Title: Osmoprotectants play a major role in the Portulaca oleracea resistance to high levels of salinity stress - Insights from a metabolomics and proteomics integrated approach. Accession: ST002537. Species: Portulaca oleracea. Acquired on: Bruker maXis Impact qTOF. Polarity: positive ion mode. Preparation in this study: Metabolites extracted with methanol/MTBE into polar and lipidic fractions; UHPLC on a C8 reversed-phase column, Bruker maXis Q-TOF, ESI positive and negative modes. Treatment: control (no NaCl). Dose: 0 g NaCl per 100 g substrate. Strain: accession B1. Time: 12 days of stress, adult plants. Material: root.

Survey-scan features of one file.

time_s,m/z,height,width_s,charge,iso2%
44,189.1,2.0e4,3,-,-
44,91.0,1.7e4,3,-,-
44,87.0,1.6e4,3,-,-
44,128.0,1.4e4,4,-,-
44,110.0,1.2e4,3,1,18
44,261.0,1.2e4,3,1,27
44,170.1,9.4e3,3,1,16
44,82.5,7.9e3,3,-,-
44,207.1,7.9e3,3,1,21
44,100.1,7.3e3,3,-,-
44,260.0,5.3e3,3,-,-
44,203.1,5.1e3,1,-,-
44,89.5,4.9e3,4,-,-
44,97.5,4.4e3,3,-,-
44,100.0,4.0e3,3,-,-
44,82.0,4.0e3,3,-,-
44,176.0,3.5e3,3,-,-
44,79.0,3.4e3,3,-,-
44,219.0,3.3e3,3,-,-
44,201.0,3.3e3,3,-,-
45,145.0,1.1e5,3,1,14
45,147.0,4.7e4,3,1,15
45,88.5,2.8e4,4,-,-
45,129.0,2.3e4,3,1,16
45,163.0,2.0e4,3,-,-
45,185.1,2.0e4,3,1,-
45,99.6,2.0e4,3,-,-
45,97.0,1.9e4,2,-,-
45,129.0,1.3e4,3,-,-
45,205.1,1.2e4,2,1,-
45,108.1,1.1e4,2,-,-
45,105.0,1.1e4,3,-,-
45,89.0,1.0e4,3,-,-
45,188.1,8.0e3,3,-,-
45,117.0,7.1e3,3,-,-
45,164.0,5.0e3,3,-,-
45,168.1,4.6e3,3,-,-
45,100.6,4.1e3,3,-,-
45,92.0,3.7e3,3,-,-
45,109.1,3.2e3,3,-,-
